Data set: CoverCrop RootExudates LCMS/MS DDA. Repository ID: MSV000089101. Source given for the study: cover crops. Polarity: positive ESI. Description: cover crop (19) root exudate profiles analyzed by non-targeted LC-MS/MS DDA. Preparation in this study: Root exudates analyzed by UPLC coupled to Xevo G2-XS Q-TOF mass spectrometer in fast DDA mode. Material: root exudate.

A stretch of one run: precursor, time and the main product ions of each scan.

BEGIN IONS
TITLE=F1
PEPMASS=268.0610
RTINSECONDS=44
83.0595 13
84.0462 8
93.0491 22
110.0713 100
114.0258 8
120.0820 8
136.0626 38
136.0706 32
137.0732 12
139.0443 10
139.0915 8
165.0663 9
215.0808 12
225.0893 16
END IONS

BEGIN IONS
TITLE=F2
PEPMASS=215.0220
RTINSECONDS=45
60.0874 7
70.0662 11
72.0895 7
74.0638 4
83.0623 7
84.0472 6
84.0838 7
85.0279 6
107.0696 4
113.0280 19
116.0701 8
157.0484 13
169.1351 100
170.1389 5
END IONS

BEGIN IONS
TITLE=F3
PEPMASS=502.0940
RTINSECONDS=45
107.9899 6
107.9988 9
130.0505 58
177.0324 11
211.0219 100
235.0282 7
253.0289 14
253.0418 8
265.0364 12
270.0481 55
271.0513 8
373.0751 44
374.0720 5
427.0916 8
END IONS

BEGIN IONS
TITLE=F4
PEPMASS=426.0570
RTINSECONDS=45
101.0174 15
121.9936 17
135.0718 8
152.0300 10
165.0565 11
167.9964 100
175.1225 7
226.0454 7
227.0746 8
251.0334 36
269.0458 12
297.0407 59
297.0555 31
410.1857 9
END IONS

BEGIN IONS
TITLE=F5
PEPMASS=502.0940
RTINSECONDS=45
107.9942 8
112.0358 5
130.0514 67
145.0668 5
193.9938 7
202.0001 11
211.0229 100
253.0292 14
265.0338 14
270.0483 52
373.0708 22
373.0887 7
427.0849 8
486.2585 5
END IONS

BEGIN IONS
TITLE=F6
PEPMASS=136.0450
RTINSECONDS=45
65.0404 5
65.0450 6
77.0421 4
79.0543 3
91.0553 100
92.0556 4
94.0464 3
107.0483 18
107.0569 11
119.0371 8
END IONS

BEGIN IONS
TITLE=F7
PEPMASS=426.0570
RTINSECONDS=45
114.1018 13
119.0179 8
121.9897 22
140.0057 18
167.9979 100
169.0029 13
205.0348 16
223.1188 13
251.0367 59
253.1016 10
269.0432 25
269.0585 9
297.0390 77
364.1934 13
END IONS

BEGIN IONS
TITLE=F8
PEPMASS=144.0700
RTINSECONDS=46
56.0494 4
56.0536 21
67.9965 8
77.0367 4
79.0504 7
81.0688 9
84.0811 100
84.9632 15
85.0836 10
85.0910 4
103.9580 6
110.0010 4
118.0600 5
118.0667 5
END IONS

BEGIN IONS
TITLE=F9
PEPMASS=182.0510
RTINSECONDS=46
77.0392 10
91.0548 100
92.0564 4
92.0642 6
95.0515 18
119.0483 24
119.0568 5
123.0448 20
123.0542 6
136.0734 4
136.0807 7
END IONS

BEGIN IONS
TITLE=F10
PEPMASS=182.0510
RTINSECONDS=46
77.0396 10
91.0551 100
92.0575 7
95.0498 18
107.0486 7
119.0490 29
123.0450 16
136.0728 4
136.0807 7
END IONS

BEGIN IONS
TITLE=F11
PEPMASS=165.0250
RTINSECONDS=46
77.0362 39
77.0438 46
91.0529 63
91.0592 24
95.0488 26
110.0353 20
119.0442 17
119.0510 22
120.0862 15
123.0466 18
135.0278 32
135.0387 17
149.0409 40
149.0515 100
END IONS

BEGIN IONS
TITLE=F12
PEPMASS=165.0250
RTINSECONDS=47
77.0398 86
91.0549 100
94.0425 14
95.0474 30
95.0540 86
103.0539 12
107.0249 12
110.0377 15
119.0487 68
120.0575 16
123.0448 13
124.0493 20
135.0298 54
149.0472 51
END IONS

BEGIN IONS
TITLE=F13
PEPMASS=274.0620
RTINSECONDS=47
84.0448 50
97.0270 55
97.0338 42
108.0855 17
109.0299 26
114.0553 31
130.0508 100
154.0502 29
154.0620 11
164.0682 25
164.0773 24
192.0639 32
192.0780 16
238.0826 11
END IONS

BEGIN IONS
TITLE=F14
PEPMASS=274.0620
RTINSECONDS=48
84.0440 42
97.0290 100
98.0360 9
109.0267 14
109.0322 11
114.0537 18
126.0572 8
130.0491 92
142.0474 9
154.0509 31
164.0753 31
192.0625 18
192.0708 26
238.0720 9
END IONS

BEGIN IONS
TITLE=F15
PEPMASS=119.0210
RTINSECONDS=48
63.0288 7
65.0367 15
65.0417 70
75.0242 10
77.0395 5
89.0446 8
91.0439 13
91.0549 100
92.0520 5
92.0560 14
92.0634 6
93.0361 8
102.0420 8
104.0501 5
END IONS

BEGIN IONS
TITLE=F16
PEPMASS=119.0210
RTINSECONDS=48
65.0333 12
65.0374 28
65.0452 14
66.0420 4
75.0188 10
77.0402 8
89.0407 14
91.0525 100
91.0594 65
92.0300 12
92.0567 7
92.0617 13
93.0348 5
103.0534 4
END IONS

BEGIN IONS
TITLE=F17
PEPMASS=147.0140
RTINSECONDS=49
62.0177 4
65.0391 12
77.0379 7
84.0468 6
91.0562 100
92.0583 10
107.0521 4
107.0635 4
119.0464 12
119.0527 13
120.0811 4
121.0487 3
121.0606 5
131.0645 6
END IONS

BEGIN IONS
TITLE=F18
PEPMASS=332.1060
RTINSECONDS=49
108.0784 30
108.0844 43
109.0848 7
118.0497 4
124.0791 17
134.0621 6
136.0798 18
152.0729 100
153.0773 6
170.0826 3
170.0892 4
219.1184 4
314.1285 17
314.1436 10
END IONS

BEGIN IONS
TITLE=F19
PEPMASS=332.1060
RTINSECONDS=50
108.0812 97
108.0873 28
109.0825 4
124.0793 14
130.0500 5
134.0584 12
134.0656 10
136.0761 14
152.0712 100
153.0721 23
170.0826 5
314.1237 15
314.1326 4
315.1423 4
END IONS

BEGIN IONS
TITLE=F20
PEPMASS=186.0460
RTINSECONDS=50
80.9768 7
84.0471 100
85.0552 11
96.0680 7
101.0649 9
104.0246 9
106.0687 7
112.0789 11
113.0004 7
113.0737 13
123.0943 7
127.0128 7
130.0282 7
169.0625 7
END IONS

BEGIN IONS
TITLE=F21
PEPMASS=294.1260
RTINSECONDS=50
84.0816 49
86.0983 20
120.0809 100
120.0918 42
121.0864 15
129.1027 19
130.0596 13
130.0867 21
164.0788 23
174.0539 22
186.0542 31
210.1155 21
212.1275 30
230.1384 53
END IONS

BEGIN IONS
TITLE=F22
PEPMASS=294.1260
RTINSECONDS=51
84.0813 38
97.0345 50
120.0799 100
127.0376 25
130.0494 34
130.0866 67
132.0469 22
174.0542 34
186.0502 52
186.0643 42
212.1287 27
230.1348 59
230.1465 52
258.1381 32
END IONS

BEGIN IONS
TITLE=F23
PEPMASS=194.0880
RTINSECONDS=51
84.0448 4
97.0750 5
104.0532 8
107.0465 47
107.0534 62
108.0568 4
108.0826 6
125.0682 9
131.0751 5
135.0453 100
136.0527 4
144.0874 4
148.0748 8
161.0209 7
END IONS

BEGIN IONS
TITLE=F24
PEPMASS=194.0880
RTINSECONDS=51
77.0402 5
79.0568 6
91.0517 5
105.0364 5
105.0557 7
107.0480 100
107.0538 43
121.1031 8
134.0826 5
135.0459 99
135.0550 13
135.0846 5
136.0491 15
149.1115 7
END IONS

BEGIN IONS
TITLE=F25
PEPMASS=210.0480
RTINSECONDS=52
95.0599 15
103.0504 9
117.0598 15
118.0645 17
120.0789 10
122.0717 22
122.0804 10
123.0628 14
127.0726 10
146.0624 100
146.0723 18
147.0665 20
164.1095 12
192.0712 14
END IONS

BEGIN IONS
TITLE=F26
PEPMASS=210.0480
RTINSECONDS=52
91.0562 25
95.0568 16
105.0505 16
109.0550 17
117.0591 23
120.0846 26
122.0748 36
122.0836 14
146.0603 100
146.0695 19
147.0475 16
147.0674 23
149.0220 14
150.0610 16
END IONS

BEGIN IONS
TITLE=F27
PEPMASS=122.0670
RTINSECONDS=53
62.9855 10
77.0357 32
77.0409 100
79.0558 55
80.0495 28
80.0583 16
81.0420 19
82.0554 31
95.0494 11
95.0600 14
106.0662 70
107.0624 38
107.0780 23
120.0801 29
END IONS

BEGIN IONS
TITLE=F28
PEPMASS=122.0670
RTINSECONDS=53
66.0489 24
77.0401 57
77.0456 19
78.0357 17
79.0528 27
79.0573 100
80.0514 21
81.0588 12
94.0669 33
96.0818 33
106.0621 44
106.0741 23
107.0690 14
120.0813 20
END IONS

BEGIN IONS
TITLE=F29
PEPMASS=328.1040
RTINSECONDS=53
95.0644 10
111.0449 10
115.0578 10
116.0807 15
120.0789 14
143.0637 17
144.0859 11
149.0479 26
166.0672 34
166.0746 100
198.0922 17
240.0318 10
282.1765 14
292.1250 15
END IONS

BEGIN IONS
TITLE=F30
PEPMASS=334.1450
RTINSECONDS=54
70.0672 100
108.0392 12
109.0293 16
112.0857 19
112.0909 51
127.0409 19
130.0565 12
130.0804 28
130.0910 12
137.0256 47
138.0356 11
138.0682 52
155.0933 90
173.1357 32
END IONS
